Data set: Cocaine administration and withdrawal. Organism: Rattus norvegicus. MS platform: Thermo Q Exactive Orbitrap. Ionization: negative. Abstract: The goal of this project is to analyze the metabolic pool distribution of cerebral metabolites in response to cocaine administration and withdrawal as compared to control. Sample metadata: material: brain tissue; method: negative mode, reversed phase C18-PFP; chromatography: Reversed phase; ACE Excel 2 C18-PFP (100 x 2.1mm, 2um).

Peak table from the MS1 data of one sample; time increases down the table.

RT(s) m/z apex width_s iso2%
314 289.1 9.5e3 5 -
314 961.9 8.8e3 5 -
314 181.1 8.2e3 5 -
314 504.1 7.4e3 7 -
314 405.5 7.3e3 4 -
314 244.2 6.9e3 3 -
314 362.4 6.7e3 5 -
314 755.5 6.3e3 10 -
314 689.8 6.0e3 4 -
314 522.3 5.9e3 6 -
314 931.6 2.1e4 3 -
314 516.0 1.7e4 2 -
314 763.3 1.6e4 4 -
314 890.6 1.6e4 6 -
314 714.5 1.5e4 5 -
314 977.0 1.4e4 4 -
314 686.5 1.3e4 4 -
314 631.1 1.3e4 5 -
314 372.5 1.3e4 3 -
314 810.2 1.3e4 6 -
314 473.4 1.2e4 4 -
314 723.4 1.2e4 4 -
314 457.3 1.2e4 4 -
314 630.2 9.8e3 3 -
314 521.2 9.2e3 2 -
314 865.9 8.8e3 4 -
314 613.4 8.5e3 4 -
314 407.3 8.1e3 5 -
314 992.6 8.0e3 3 -
314 485.3 7.9e3 3 -
314 895.0 7.2e3 5 -
314 649.4 6.4e3 6 -
314 652.8 5.9e3 5 -
314 598.2 5.2e3 4 -
315 364.8 3.1e4 3 -
315 397.5 3.1e4 2 -
315 568.9 2.3e4 3 -
315 238.2 2.0e4 2 -
315 950.2 2.0e4 5 -
315 645.3 1.6e4 6 -
315 967.9 1.5e4 2 -
315 811.3 1.3e4 2 -
315 559.6 1.3e4 3 -
315 318.4 1.2e4 4 -
315 925.8 1.2e4 3 -
315 793.5 1.1e4 3 -
315 903.7 1.1e4 8 -
315 637.3 1.1e4 2 -
315 916.4 9.1e3 3 -
315 433.2 8.4e3 7 -
315 914.8 7.5e3 3 -
315 658.9 7.5e3 3 -
315 259.1 7.3e3 3 -
315 493.3 6.4e3 3 -
315 137.0 6.3e3 6 -
315 356.0 3.7e4 5 -
315 951.5 2.6e4 7 -
315 928.2 1.7e4 6 -
315 687.5 1.5e4 8 -
315 874.3 1.1e4 7 -
315 815.3 7.2e3 3 -
315 382.3 6.9e3 5 -
315 979.2 6.8e3 7 -
315 376.2 5.4e3 6 -
316 359.3 3.4e4 6 -
316 929.7 2.1e4 8 -
316 839.7 1.9e4 2 -
316 567.3 1.9e4 2 -
316 415.1 1.7e4 5 -
316 221.1 1.5e4 2 -
316 472.4 1.4e4 2 -
316 842.4 1.3e4 4 -
316 879.0 1.1e4 6 -
316 778.0 8.6e3 2 -
316 835.6 8.6e3 3 -
316 315.4 7.9e3 1 -
316 778.7 7.0e3 4 -
316 933.0 6.5e3 4 -
316 342.3 5.6e3 4 -
316 975.4 2.2e4 5 -
316 309.3 2.1e4 2 -
316 714.5 1.6e4 2 -
316 810.6 1.4e4 4 -
316 843.5 1.2e4 1 -
316 321.2 1.0e4 3 -
316 807.2 1.0e4 2 -
316 417.2 9.3e3 3 -
316 409.3 9.1e3 4 -
316 756.6 8.9e3 2 -
316 641.3 5.3e3 3 -
316 395.1 3.1e4 2 -
316 383.1 2.9e4 2 -
316 830.5 1.5e4 4 -
316 562.8 1.1e4 4 -
316 910.1 9.2e3 2 -
316 351.2 8.6e3 3 -
316 795.7 8.0e3 3 -
316 731.1 6.8e3 3 -
316 308.3 6.3e3 2 -
316 476.9 6.2e3 2 -
316 978.3 6.1e3 4 -
317 542.3 3.4e4 2 -
317 269.3 3.3e4 3 -
317 927.9 2.3e4 3 -
317 264.3 1.5e4 2 -
317 257.3 1.5e4 4 -
317 377.2 1.4e4 2 -
317 890.1 1.3e4 4 -
317 808.1 1.2e4 3 -
317 607.0 1.2e4 5 -
317 671.3 1.1e4 2 -
317 622.5 1.0e4 3 -
317 712.7 8.1e3 4 -
317 742.8 6.4e3 3 -
317 369.3 6.2e3 2 -
317 606.1 5.9e3 3 -
317 492.5 5.6e3 4 -
317 904.4 1.8e4 2 -
317 722.9 1.5e4 5 -
317 832.4 1.3e4 3 -
317 467.1 1.2e4 3 -
317 916.3 1.1e4 3 -
317 716.7 9.4e3 3 -
317 760.7 9.1e3 6 -
317 849.3 8.2e3 4 -
317 817.4 8.1e3 4 -
317 394.4 6.1e3 3 -
317 349.3 6.1e3 3 -
317 324.5 5.4e3 2 -
318 403.3 1.2e4 3 -
318 479.0 1.1e4 3 -
318 816.7 9.1e3 3 -
318 183.1 6.4e3 3 -
318 223.2 6.2e3 2 -
318 353.3 3.5e4 2 -
318 470.2 3.2e4 3 -
318 482.2 2.8e4 3 -
318 930.7 1.7e4 2 -
318 517.6 1.4e4 5 -
318 811.0 1.1e4 2 -
318 717.7 1.1e4 3 -
318 811.6 8.7e3 5 -
318 698.5 2.6e4 9 -
318 841.3 2.5e4 3 -
318 559.3 2.5e4 2 -
318 505.2 2.4e4 3 -
318 789.8 2.1e4 2 -
318 427.3 2.0e4 3 -
318 185.2 1.8e4 1 -
318 838.5 1.5e4 2 -
318 169.1 1.4e4 2 -
318 609.2 1.3e4 3 -
318 516.4 1.3e4 2 -
318 536.5 1.2e4 4 -
318 459.2 9.7e3 3 -
318 888.3 9.0e3 3 -
318 477.5 7.4e3 3 -
318 201.1 6.6e3 2 -
319 323.2 3.6e4 1 -
319 687.1 2.7e4 2 -
319 760.5 2.3e4 2 -
319 397.1 2.0e4 4 -
319 612.6 8.7e3 2 -
319 625.4 3.1e4 2 -
319 894.0 2.5e4 1 -
319 645.8 1.7e4 7 -
319 867.9 1.2e4 5 -
319 419.3 1.2e4 3 -
319 121.1 1.1e4 4 -
319 891.0 1.8e4 4 -
319 386.9 1.8e4 2 -
319 917.5 1.0e4 6 -
320 831.9 3.3e4 3 -
320 881.8 2.9e4 8 -
320 656.5 2.9e4 4 -
320 312.5 2.9e4 2 -
320 699.5 2.5e4 10 -
320 725.0 2.3e4 3 -
320 791.9 2.2e4 3 -
320 904.9 2.1e4 4 -
320 173.2 1.8e4 4 -
320 199.2 1.6e4 8 -
320 387.4 1.5e4 3 -
320 820.3 3.3e4 7 -
320 874.0 3.1e4 2 -
320 439.4 3.1e4 5 -
320 213.3 2.5e4 2 -
320 670.5 2.4e4 3 -
320 286.8 2.0e4 4 -
320 542.5 1.4e4 3 -
320 734.6 1.3e4 2 -
320 527.3 1.2e4 5 -
321 367.3 2.6e4 3 -
321 337.3 1.7e4 5 -
321 85.1 1.2e4 5 -
321 599.1 3.4e4 2 -
321 433.4 1.8e4 4 -
322 840.7 3.7e4 3 -
322 663.3 3.4e4 4 -
322 929.3 2.0e4 3 -
